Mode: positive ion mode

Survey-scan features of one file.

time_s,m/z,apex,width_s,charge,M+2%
200,651.206,1.2e4,3,-,-
200,952.523,1.1e4,3,-,-
200,857.470,1.6e4,3,-,-
200,830.594,9.8e3,3,-,-
201,712.010,1.2e4,2,-,-
201,467.304,9.0e4,2,2,-
201,469.776,4.8e4,2,2,-
201,916.564,4.1e4,2,1,-
201,458.789,3.5e4,2,2,-
201,921.518,2.3e4,2,1,-
201,469.247,1.4e4,2,-,-
201,450.275,1.1e4,2,2,-
201,461.265,1.0e4,2,2,-
201,746.686,7.0e3,2,-,-
201,895.621,6.7e3,3,-,-
201,240.150,2.0e4,2,1,-
201,536.281,9.6e3,2,2,-
202,255.942,9.7e3,5,-,-
202,594.548,7.4e3,3,-,-
203,491.791,5.7e4,2,2,-
203,960.593,3.7e4,2,1,-
203,480.803,3.7e4,2,2,-
203,965.543,2.2e4,2,1,-
203,494.269,1.4e4,2,2,-
203,491.261,1.3e4,2,-,-
203,472.289,1.1e4,2,-,-
203,483.278,9.0e3,2,-,-
204,830.354,6.7e3,4,-,-
204,427.678,4.8e4,2,2,-
204,991.562,1.1e4,4,-,-
204,816.395,9.1e3,2,-,-
204,446.649,8.7e3,2,2,-
204,933.359,8.3e3,3,-,-
204,838.374,7.1e3,2,-,-
204,419.686,6.8e3,2,2,-
205,933.059,2.4e4,3,-,-
205,991.376,2.3e4,4,-,-
205,932.944,2.1e4,3,-,-
205,881.225,1.3e4,6,-,-
205,513.804,7.1e4,2,2,-
205,502.815,3.6e4,2,2,-
205,516.283,1.6e4,2,2,-
205,933.180,1.5e4,3,-,-
205,513.274,1.2e4,2,-,-
205,494.299,1.2e4,2,2,-
205,505.291,7.6e3,2,2,-
205,388.193,2.0e4,2,2,-
206,203.063,1.2e4,3,-,-
207,535.816,8.0e4,2,2,-
207,524.827,3.6e4,2,2,-
207,538.296,1.8e4,2,2,-
207,535.286,1.2e4,2,-,-
207,527.304,8.2e3,2,2,-
208,834.997,8.2e3,2,-,-
208,557.830,8.7e4,2,2,-
208,546.841,3.3e4,2,2,-
208,560.309,2.0e4,1,2,-
208,538.326,1.2e4,1,2,-
208,557.301,1.2e4,2,-,-
208,549.318,7.5e3,2,2,-
208,178.035,7.2e3,1,-,-
209,304.247,7.9e3,2,1,-
209,229.139,7.4e3,3,-,-
209,723.797,6.7e3,3,-,-
209,272.936,7.2e3,2,-,-
209,359.104,6.5e3,2,-,-
210,579.846,8.2e4,2,2,-
210,568.854,3.2e4,2,2,-
210,582.323,1.8e4,1,2,-
210,560.338,1.0e4,2,2,-
210,579.313,8.7e3,2,-,-
210,331.209,8.1e3,4,1,-
210,393.875,6.6e3,1,-,-
210,272.933,7.1e3,9,-,-
211,232.929,9.3e4,1,-,-
211,198.940,1.7e4,1,-,-
211,188.919,1.3e4,2,-,-
211,318.879,1.2e4,3,-,-
211,101.949,7.2e3,81,-,-
211,273.955,6.7e3,26,-,-
212,601.856,7.1e4,2,2,-
212,590.868,2.6e4,2,2,-
212,604.338,1.3e4,2,-,-
212,582.352,9.6e3,1,2,-
212,407.246,7.2e3,2,3,-
212,408.547,7.1e3,2,-,-
212,763.434,6.5e3,2,2,-
213,193.130,1.1e4,2,-,-
213,408.925,7.4e3,2,3,-
213,623.870,5.8e4,2,2,-
213,612.879,2.1e4,2,2,-
213,414.599,1.5e4,2,3,-
213,416.249,1.3e4,2,3,-
213,626.350,1.1e4,2,2,-
213,421.571,9.4e3,2,-,-
213,420.274,9.1e3,2,3,-
213,423.224,7.6e3,2,-,-
213,422.255,7.4e3,2,-,-
214,678.573,1.3e4,2,-,-
214,678.774,1.1e4,3,-,-
